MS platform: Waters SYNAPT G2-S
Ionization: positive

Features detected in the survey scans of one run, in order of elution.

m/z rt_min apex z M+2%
544.163 17.05 7.9e2 - -
470.129 17.05 7.7e2 - -
424.160 17.05 6.9e2 - -
472.444 17.05 6.4e2 - -
296.127 17.05 6.2e2 - -
314.164 17.05 6.1e2 - -
332.304 17.05 5.6e2 - -
408.175 17.05 5.5e2 - -
415.072 17.05 5.5e2 - -
703.528 17.05 5.0e2 - -
571.592 17.05 4.7e2 - -
228.102 17.05 4.0e2 - -
282.048 17.06 8.6e2 - -
209.087 17.06 4.9e2 - -
378.188 17.06 4.7e2 - -
403.407 17.06 4.4e2 - -
169.132 17.08 8.6e2 - -
238.044 17.08 5.3e2 - -
172.093 17.08 4.0e2 - -
170.126 17.10 7.2e2 - -
416.145 17.10 5.2e2 - -
229.047 17.10 4.8e2 - -
350.194 17.10 4.4e2 - -
488.137 17.10 4.2e2 - -
494.193 17.12 9.0e2 - -
221.081 17.12 7.6e2 - -
252.120 17.12 7.2e2 - -
158.094 17.12 6.7e2 - -
349.132 17.12 6.4e2 - -
284.088 17.12 4.9e2 - -
378.090 17.12 4.3e2 - -
486.112 17.12 4.1e2 - -
332.107 17.13 6.2e2 - -
186.055 17.13 4.7e2 - -
360.124 17.13 4.7e2 - -
482.399 17.13 4.4e2 - -
492.178 17.15 6.4e2 - -
311.095 17.15 6.2e2 - -
488.198 17.15 4.5e2 - -
681.565 17.17 7.7e2 - -
302.041 17.17 7.0e2 - -
837.230 17.17 6.1e2 1 -
373.179 17.17 5.5e2 - -
505.099 17.17 5.0e2 - -
232.065 17.17 4.8e2 - -
416.111 17.17 4.1e2 - -
780.138 17.18 9.7e2 - -
407.183 17.18 8.8e2 - -
352.104 17.18 8.7e2 - -
688.202 17.18 7.5e2 - -
488.502 17.18 6.8e2 - -
471.111 17.18 6.2e2 - -
354.280 17.18 4.8e2 - -
230.137 17.18 4.6e2 - -
468.380 17.18 4.3e2 - -
111.090 17.20 8.6e2 - -
242.280 17.20 6.1e2 - -
688.510 17.20 5.7e2 - -
489.048 17.20 5.6e2 - -
408.356 17.20 5.0e2 - -
447.131 17.20 4.4e2 - -
387.090 17.23 9.0e2 - -
364.140 17.23 5.0e2 - -
388.076 17.23 4.8e2 - -
703.527 17.23 4.5e2 - -
209.170 17.23 4.0e2 - -
258.275 17.25 8.0e2 - -
272.091 17.25 7.0e2 - -
389.109 17.25 5.5e2 - -
317.040 17.25 4.9e2 - -
763.216 17.25 4.4e2 - -
319.128 17.25 4.4e2 - -
260.088 17.25 4.3e2 - -
348.321 17.26 9.3e2 - -
307.039 17.26 4.8e2 - -
319.055 17.26 4.6e2 - -
210.050 17.26 4.6e2 - -
347.070 17.28 8.4e2 - -
363.364 17.28 5.9e2 - -
306.055 17.28 4.0e2 - -
335.336 17.30 7.5e2 - -
277.046 17.30 5.7e2 - -
379.132 17.30 4.9e2 - -
308.098 17.30 4.0e2 - -
706.124 17.32 8.5e2 - -
332.111 17.32 5.9e2 - -
240.060 17.32 5.4e2 - -
273.075 17.32 5.0e2 - -
250.104 17.32 4.2e2 - -
181.167 17.33 5.8e2 - -
395.116 17.33 5.5e2 - -
294.141 17.33 4.2e2 - -
488.136 17.33 4.2e2 - -
475.128 17.35 5.6e2 - -
180.061 17.35 4.5e2 - -
333.052 17.37 6.3e2 - -
312.358 17.37 5.7e2 - -
316.079 17.37 5.1e2 - -
354.119 17.37 4.6e2 - -
419.118 17.38 7.8e2 - -
389.088 17.38 6.4e2 - -
230.137 17.38 5.1e2 - -
337.138 17.38 4.7e2 - -
343.071 17.38 4.2e2 - -
221.083 17.40 6.5e2 - -
702.524 17.40 5.8e2 - -
277.115 17.40 5.6e2 - -
615.169 17.40 5.5e2 - -
209.162 17.42 4.1e2 - -
170.079 17.42 4.1e2 - -
161.024 17.44 4.4e2 - -
435.172 17.44 4.3e2 - -
225.121 17.44 4.3e2 - -
417.103 17.45 6.6e2 - -
405.102 17.45 5.2e2 - -
327.196 17.45 4.2e2 - -
224.088 17.47 7.8e2 - -
372.088 17.47 7.2e2 - -
272.091 17.47 5.6e2 - -
666.583 17.47 5.5e2 - -
831.669 17.47 4.0e2 - -
691.588 17.50 6.6e2 - -
688.179 17.50 5.9e2 - -
421.233 17.50 5.8e2 - -
621.387 17.50 4.3e2 - -
529.509 17.50 4.1e2 - -
407.183 17.52 6.1e2 - -
185.060 17.52 5.7e2 - -
300.212 17.52 4.9e2 - -
306.302 17.52 4.8e2 - -
803.230 17.52 4.4e2 - -
307.056 17.52 4.4e2 - -
327.377 17.52 4.1e2 - -
232.066 17.52 4.1e2 - -
334.066 17.52 4.1e2 - -
277.101 17.53 5.2e2 - -
453.203 17.53 4.1e2 - -
517.162 17.53 4.0e2 - -
348.083 17.55 8.5e2 - -
363.368 17.55 5.4e2 - -
214.250 17.55 4.8e2 - -
725.218 17.57 9.3e2 - -
503.326 17.57 4.3e2 - -
802.234 17.60 1.0e3 - -
429.082 17.60 8.0e2 - -
360.332 17.60 4.2e2 - -
547.353 17.60 4.1e2 - -
338.104 17.60 4.1e2 - -
394.435 17.62 4.6e2 - -
494.194 17.64 8.2e2 - -
329.104 17.64 6.0e2 - -
217.101 17.64 5.3e2 - -
445.285 17.64 5.3e2 - -
727.218 17.64 5.0e2 - -
417.100 17.64 4.6e2 - -
332.059 17.65 8.2e2 - -
376.351 17.65 7.4e2 - -
751.221 17.65 5.0e2 - -
306.044 17.65 4.9e2 - -
405.098 17.65 4.1e2 - -
557.086 17.67 5.4e2 - -
781.148 17.67 5.2e2 - -
422.188 17.67 4.7e2 - -
324.179 17.67 4.4e2 - -
408.356 17.67 4.3e2 - -
416.030 17.69 6.5e2 - -
387.122 17.69 5.9e2 - -
512.409 17.69 5.2e2 - -
365.151 17.69 4.8e2 - -
544.162 17.70 6.1e2 - -
644.484 17.70 4.9e2 - -
403.106 17.72 6.3e2 - -
114.891 17.74 8.2e2 - -
357.061 17.74 6.8e2 - -
277.100 17.74 6.7e2 - -
253.224 17.74 4.8e2 - -
414.163 17.74 4.4e2 - -
332.109 17.74 4.2e2 - -
361.085 17.77 4.4e2 - -
275.092 17.78 6.7e2 - -
267.069 17.78 4.4e2 - -
635.402 17.80 4.6e2 - -
447.130 17.80 4.0e2 - -
831.671 17.82 4.6e2 - -
352.209 17.84 6.3e2 - -
407.177 17.84 5.8e2 - -
726.219 17.84 5.5e2 - -
214.250 17.84 4.5e2 - -
621.386 17.84 4.3e2 - -
531.524 17.85 4.0e2 - -
633.106 17.87 5.5e2 - -
437.099 17.87 5.4e2 - -
324.144 17.87 4.1e2 - -
838.223 17.87 4.0e2 - -
782.146 17.89 4.8e2 - -
570.589 17.90 8.4e2 - -
348.322 17.90 6.1e2 - -
208.094 17.90 5.7e2 - -
430.083 17.90 4.4e2 - -
373.115 17.92 4.3e2 - -
